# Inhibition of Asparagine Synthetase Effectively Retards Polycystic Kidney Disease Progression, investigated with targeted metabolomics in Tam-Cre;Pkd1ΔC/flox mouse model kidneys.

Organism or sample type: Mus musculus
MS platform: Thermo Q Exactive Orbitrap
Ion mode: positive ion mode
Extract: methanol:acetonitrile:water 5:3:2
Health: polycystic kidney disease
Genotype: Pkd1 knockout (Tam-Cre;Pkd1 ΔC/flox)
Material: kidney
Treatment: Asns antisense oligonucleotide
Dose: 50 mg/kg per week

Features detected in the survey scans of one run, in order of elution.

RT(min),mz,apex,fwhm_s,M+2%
3.70,178.134,7.1e4,5,-
3.70,405.238,6.1e4,6,-
3.70,135.067,5.4e4,17,-
3.70,191.093,5.3e4,20,-
3.71,179.129,1.5e5,5,-
3.71,202.109,2.2e5,3,-
3.71,169.145,1.7e5,6,-
3.71,385.347,5.9e4,5,-
3.71,139.123,4.8e4,6,-
3.72,413.266,9.5e5,2,5
3.72,429.240,7.3e4,2,-
3.73,391.284,1.3e6,2,2
3.73,803.543,9.0e4,2,-
3.73,204.124,8.4e4,6,-
3.73,110.522,1.4e5,2,-
3.73,371.316,1.2e5,4,-
3.73,102.092,1.1e5,5,-
3.73,149.023,8.8e4,3,-
3.73,180.138,5.1e4,27,-
3.74,393.298,4.2e5,3,-
3.74,299.110,1.6e5,20,-
3.74,233.151,5.0e4,4,-
3.74,87.092,1.3e6,4,-
3.74,128.118,1.1e6,2,-
3.74,86.080,2.3e5,5,-
3.74,104.107,7.7e4,4,-
3.75,155.129,2.5e5,7,-
3.75,217.105,2.1e5,4,-
3.75,208.156,6.5e4,6,-
3.75,261.131,6.1e4,3,-
3.75,154.117,5.0e4,4,-
3.76,101.071,1.0e6,4,-
3.76,816.552,1.3e5,2,-
3.76,781.053,9.1e4,2,-
3.76,173.078,5.9e4,4,-
3.76,340.394,4.9e4,2,-
3.76,90.977,1.3e6,2,-
3.76,768.554,7.8e5,5,-
3.76,158.964,6.1e5,2,-
3.76,590.322,4.9e5,2,-
3.76,88.112,4.2e5,2,-
3.76,790.538,4.1e5,5,-
3.76,840.588,3.3e5,2,20
3.76,362.926,2.9e5,1,-
3.76,242.925,2.4e5,1,-
3.76,430.914,2.4e5,1,-
3.76,294.939,2.3e5,2,-
3.76,778.537,2.3e5,2,-
3.76,848.539,2.2e5,1,-
3.76,852.552,2.1e5,2,-
3.76,786.542,2.0e5,2,-
3.76,786.506,2.0e5,2,-
3.76,896.540,1.7e5,1,-
3.76,806.061,1.7e5,2,-
3.76,115.123,1.7e5,2,-
3.76,812.558,1.6e5,2,-
3.76,854.568,1.5e5,2,-
3.76,194.118,1.5e5,1,-
3.76,746.510,1.4e5,2,-
3.76,782.062,1.4e5,2,-
3.76,158.154,1.4e5,1,-
3.76,107.967,1.4e5,1,-
3.76,243.942,1.3e5,1,-
3.76,116.144,1.3e5,2,-
3.76,216.923,1.2e5,1,-
3.76,812.521,1.1e5,1,-
3.76,797.562,1.1e5,1,-
3.76,558.486,1.1e5,2,-
3.76,882.560,1.1e5,1,-
3.76,162.907,1.0e5,1,-
3.76,810.063,8.9e4,2,-
3.76,127.087,8.3e4,19,-
3.76,774.542,7.8e4,2,-
3.76,536.166,7.3e4,2,-
3.76,116.107,6.2e4,2,-
3.76,767.542,6.1e4,2,-
3.76,105.043,6.0e4,2,-
3.76,770.064,5.8e4,1,-
3.76,769.053,5.7e4,2,-
3.76,821.625,5.5e4,3,-
3.77,828.552,1.4e6,2,-
3.77,830.569,1.0e6,3,-
3.77,756.553,1.0e6,4,-
3.77,725.557,5.7e5,2,11
3.77,165.113,5.5e5,5,-
3.77,330.204,3.3e5,1,-
3.77,792.554,3.1e5,2,-
3.77,69.045,3.0e5,3,-
3.77,86.953,2.8e5,4,-
3.77,872.539,2.8e5,1,24
3.77,121.966,2.8e5,1,-
3.77,130.159,2.6e5,2,-
3.77,88.066,2.4e5,5,-
3.77,289.177,2.3e5,1,-
3.77,222.954,2.2e5,1,-
3.77,426.218,2.1e5,3,-
3.77,754.537,2.0e5,2,-
3.77,794.061,1.9e5,1,-
3.77,807.068,1.9e5,1,-
3.77,248.164,1.8e5,1,-
3.77,742.539,1.8e5,6,-
3.77,772.527,1.6e5,2,-
3.77,856.585,1.5e5,2,-
3.77,118.123,1.5e5,2,-
3.77,805.053,1.5e5,2,-
3.77,793.053,1.4e5,2,-
3.77,413.885,1.4e5,1,-
3.77,277.910,1.3e5,1,-
3.77,103.956,1.3e5,1,-
3.77,858.601,1.2e5,2,-
3.77,744.556,1.1e5,2,-
3.77,88.178,1.0e5,2,-
3.77,258.146,1.0e5,2,-
3.77,799.071,8.4e4,1,-
3.77,342.264,8.3e4,1,-
3.77,441.189,8.1e4,1,-
3.77,812.673,7.8e4,2,-
3.77,122.097,7.7e4,3,-
3.77,811.071,7.7e4,1,-
3.77,84.398,7.6e4,1,-
3.77,89.731,7.3e4,2,-
3.77,813.621,7.2e4,1,-
3.77,89.843,7.1e4,1,-
3.77,86.729,6.5e4,2,-
3.77,837.619,6.5e4,1,-
3.77,84.510,6.3e4,2,-
3.77,717.526,6.0e4,2,-
3.77,568.340,1.4e6,2,-
3.77,764.523,6.5e5,6,-
3.77,353.220,4.1e5,1,-
3.77,194.154,3.5e5,2,-
3.77,820.526,3.3e5,1,-
3.77,312.193,2.8e5,1,-
3.77,796.526,2.7e5,1,-
3.77,844.526,2.0e5,1,-
3.77,150.128,1.5e5,1,-
3.77,213.142,1.4e5,3,-
3.77,206.140,1.3e5,3,-
3.77,87.064,1.2e5,2,-
3.77,802.537,9.9e4,2,-
3.77,182.190,8.0e4,1,-
3.77,748.528,7.1e4,2,-
3.78,200.972,1.2e6,2,-
3.78,230.140,1.1e6,1,-
3.78,118.086,8.6e5,1,-
3.78,224.988,8.1e5,2,-
3.78,354.932,7.6e5,2,-
3.78,182.962,7.3e5,2,-
3.78,221.994,4.7e5,2,-
3.78,226.217,2.2e5,1,-
3.78,332.917,9.0e5,1,-
3.78,312.633,6.6e5,1,-
3.78,187.981,5.6e5,1,-
3.78,834.601,4.4e5,4,-
3.78,315.929,3.9e5,2,-
3.79,120.026,1.4e6,2,-
3.79,95.044,9.2e5,3,-
3.79,69.994,9.1e5,1,-
3.79,764.559,8.8e5,4,-
3.79,92.504,8.7e5,2,-
3.79,291.890,7.2e5,1,-
3.79,334.912,6.8e5,1,-
3.79,211.011,6.2e5,2,-
3.79,123.040,5.8e5,3,-
3.79,293.885,5.5e5,1,-
3.79,163.965,5.2e5,2,-
3.79,133.031,5.2e5,2,-
3.79,134.530,5.0e5,2,-
3.79,102.509,4.9e5,2,-
3.79,410.725,4.0e5,2,-
3.79,93.503,3.5e5,2,-
3.79,370.246,3.5e5,2,-
3.79,114.526,3.0e5,2,-
3.79,174.957,2.0e5,2,-
3.79,124.964,1.8e5,2,-
3.79,100.011,1.4e6,2,-
3.79,185.983,1.4e6,2,-
3.79,151.035,1.3e6,1,-
3.79,112.517,1.3e6,2,-
3.79,145.954,1.3e6,2,-
3.79,181.014,1.2e6,2,-
3.79,143.981,1.2e6,2,-
3.79,289.889,1.2e6,2,-
3.79,818.606,1.2e6,4,-
3.79,73.532,1.2e6,2,-
3.79,424.759,1.2e6,2,-
3.79,91.009,1.2e6,2,-
3.79,133.033,1.1e6,2,-
3.79,228.008,1.0e6,2,-
3.79,108.518,1.0e6,2,-
3.79,78.999,8.9e5,2,-
3.79,120.526,8.2e5,2,-
3.79,184.485,7.8e5,2,-
3.79,91.006,7.8e5,2,-
3.79,113.528,7.1e5,2,-
3.79,114.558,6.9e5,1,-
3.79,118.028,6.0e5,2,-
3.79,101.012,5.9e5,2,-
3.79,121.023,5.7e5,2,-
3.79,497.724,5.5e5,2,-
3.79,183.010,5.4e5,2,-
3.79,94.547,5.2e5,2,-
3.79,412.740,5.2e5,2,-
3.79,419.748,5.1e5,3,-
3.79,92.006,5.1e5,1,-
3.79,101.010,4.9e5,3,-
3.79,307.900,4.9e5,2,-
3.79,98.961,4.7e5,2,-
3.79,208.015,4.6e5,2,-
3.79,145.981,4.6e5,2,-
3.79,106.520,4.2e5,2,-
3.79,379.243,4.1e5,2,-
3.79,176.492,4.0e5,1,-
3.79,157.988,3.8e5,3,-
3.79,133.975,3.7e5,3,-
3.79,152.047,3.5e5,2,-
3.79,493.712,3.5e5,2,-
3.79,83.536,3.4e5,3,-
3.79,733.558,3.2e5,4,-
3.79,766.574,3.2e5,4,-
3.79,142.984,3.0e5,2,-
3.79,92.005,2.9e5,2,-
3.79,153.959,2.9e5,1,-
3.79,752.560,2.8e5,5,-
3.79,125.972,2.7e5,2,-
3.79,816.590,2.6e5,2,-
3.79,169.984,2.6e5,2,-
3.79,114.518,2.5e5,2,-
3.79,160.984,2.4e5,3,-
3.79,327.919,2.1e5,2,-
3.79,84.286,2.0e5,5,-
3.79,706.539,1.5e5,2,-
3.79,117.960,1.3e6,3,-
3.79,140.962,1.3e6,2,-
3.79,113.518,9.1e5,2,-
3.79,185.997,8.4e5,2,-
3.79,190.978,7.5e5,2,-
3.79,790.575,7.1e5,4,-
3.79,94.546,7.1e5,2,-
3.79,401.761,6.5e5,2,-
3.79,407.748,5.9e5,2,-
3.79,119.514,5.9e5,2,-
3.79,175.492,5.6e5,2,-
3.79,286.892,5.5e5,1,-
3.79,504.713,4.8e5,1,-
3.79,332.911,4.7e5,2,-
3.79,412.242,4.2e5,5,-
3.79,291.885,3.9e5,2,-
3.79,492.713,3.9e5,3,-
3.79,158.972,3.2e5,2,-
3.79,206.020,3.1e5,2,-
3.79,505.712,3.0e5,2,-
3.79,83.038,2.9e5,5,-
3.79,331.914,2.8e5,1,-
3.79,383.789,2.8e5,1,-
3.79,429.750,2.7e5,5,-
3.79,119.957,2.2e5,1,-
3.79,720.590,2.1e5,2,-
3.79,402.773,1.9e5,3,-
3.80,125.986,1.2e6,4,-
3.80,153.993,1.1e6,2,-
3.80,112.967,9.4e5,2,-
3.80,438.298,8.5e5,2,-
3.80,410.762,6.5e5,2,-
3.80,163.984,6.1e5,2,-
3.80,131.035,5.4e5,1,-
3.80,130.035,4.9e5,2,-
3.80,418.250,4.5e5,2,-
3.80,119.515,4.2e5,3,-
3.80,342.278,3.9e5,1,-
3.80,832.585,3.8e5,4,-
3.80,744.591,3.3e5,2,-
3.80,705.582,3.1e5,5,-
3.80,430.213,3.0e5,2,-
3.80,417.740,3.0e5,3,-
3.80,261.465,2.9e5,2,-
3.80,91.028,2.8e5,2,-
3.80,811.669,2.4e5,5,-
3.80,271.895,2.4e5,2,-
3.80,689.560,2.1e5,4,-
3.80,812.617,1.9e5,4,-
3.80,504.345,1.8e5,2,-
3.80,270.605,1.7e5,2,-
3.80,113.515,1.6e5,2,-
3.80,766.537,1.6e5,3,-
3.80,108.023,1.1e6,4,-
3.80,168.999,9.4e5,2,-
3.80,172.977,8.1e5,2,-
3.80,131.022,7.6e5,3,-
3.80,117.026,6.9e5,2,-
3.80,409.742,6.2e5,3,-
3.80,150.996,5.9e5,3,-
3.80,416.274,5.7e5,1,-
3.80,765.562,4.5e5,4,-
3.80,405.740,4.1e5,4,-
3.80,701.559,4.0e5,5,-
3.80,313.929,3.8e5,5,-
3.80,425.756,3.6e5,3,-
3.80,496.723,3.6e5,3,-
3.80,399.265,3.1e5,3,-
3.80,113.021,3.1e5,3,-
3.80,405.750,2.9e5,3,-
3.80,430.251,2.8e5,3,-
3.80,810.533,2.1e5,2,-
3.81,431.756,1.1e6,3,-
3.81,478.329,8.3e5,4,-
3.81,102.536,8.0e5,5,-
3.81,127.972,6.8e5,2,-
3.81,161.494,6.7e5,2,-
3.81,732.554,6.2e5,4,-
3.81,196.994,5.8e5,2,-
3.81,724.528,5.6e5,6,-
3.81,442.748,5.6e5,2,-
3.81,379.250,4.2e5,4,-
3.81,129.524,4.1e5,3,-
3.81,118.017,3.5e5,2,-
3.81,150.988,3.4e5,2,-
3.81,398.761,3.4e5,2,-
3.81,426.258,3.3e5,2,-
3.81,203.022,3.2e5,2,-
3.81,378.744,2.9e5,4,-
3.81,791.542,2.8e5,4,-
3.81,137.538,2.5e5,1,-
3.81,178.991,1.3e6,3,-
3.81,420.764,1.3e6,3,-
3.81,407.756,1.0e6,5,-
3.81,409.724,7.6e5,4,-
3.81,389.727,7.6e5,2,-
3.81,422.761,7.5e5,3,-
3.81,125.964,6.1e5,3,-
3.81,131.023,5.8e5,3,-
3.81,393.740,5.2e5,2,-
3.81,422.751,5.1e5,4,-
3.81,166.991,4.5e5,2,-
3.81,193.504,4.3e5,2,-
3.81,84.081,3.8e5,6,-
3.81,750.544,3.5e5,4,-
3.81,504.215,3.4e5,2,-
3.81,124.978,2.7e5,4,-
3.81,552.402,2.7e5,4,-
3.81,155.975,2.3e5,3,-
3.81,123.049,2.0e5,3,-
3.81,392.756,1.7e5,2,-
3.81,429.740,1.6e5,2,-
3.82,137.037,1.4e6,2,-
3.82,300.633,1.2e6,2,-
3.82,105.016,1.2e6,3,-
3.82,436.766,9.6e5,2,-
3.82,464.314,9.1e5,2,-
3.82,411.740,7.6e5,4,-
3.82,181.996,7.5e5,1,-
3.82,99.011,7.0e5,4,-
3.82,415.772,6.1e5,3,-
3.82,165.983,6.1e5,4,-
3.82,301.631,5.8e5,1,-
3.82,96.011,5.2e5,2,-
3.82,191.001,4.6e5,1,-
3.82,291.647,3.9e5,1,-
3.82,298.635,3.9e5,1,-
3.82,417.750,3.7e5,4,-
3.82,433.298,3.5e5,3,-
3.82,115.527,3.5e5,2,-
3.82,443.756,3.5e5,4,-
3.82,421.257,3.4e5,2,-
3.82,422.732,3.1e5,5,-
3.82,126.030,2.7e5,2,-
3.82,172.991,2.1e5,2,-
3.82,288.633,7.5e5,1,-
3.82,352.291,6.7e5,4,-
3.82,378.243,5.7e5,4,-
3.82,259.620,5.1e5,2,-
3.82,444.764,4.2e5,1,-
3.82,491.713,3.5e5,2,-
3.82,324.178,2.6e5,1,-
3.82,113.029,2.4e5,3,-
3.82,202.509,2.0e5,2,-
3.82,105.517,1.6e5,6,-
3.83,415.261,1.2e6,4,-
3.83,117.028,7.2e5,6,-
3.83,494.324,6.4e5,1,-
3.83,503.713,3.4e5,4,-
3.83,274.625,6.0e5,2,-
3.83,206.020,2.3e5,7,-
3.83,403.743,2.1e5,2,-
3.83,131.035,3.9e5,2,-
3.83,449.726,3.5e5,3,-
3.83,479.713,2.8e5,5,-
3.83,371.265,2.3e5,2,-
3.83,423.234,2.2e5,3,-
3.84,421.771,1.8e5,2,-
3.84,291.885,9.7e4,2,-
3.85,139.018,1.7e5,4,-
3.85,96.515,3.6e5,7,-
3.85,116.071,1.7e5,5,-
3.85,131.535,9.7e4,1,-
3.86,102.553,1.8e5,2,-
3.86,230.140,1.3e5,2,-
3.87,290.913,1.4e5,3,-
3.87,104.031,1.4e5,2,-
3.87,524.371,7.2e5,4,-
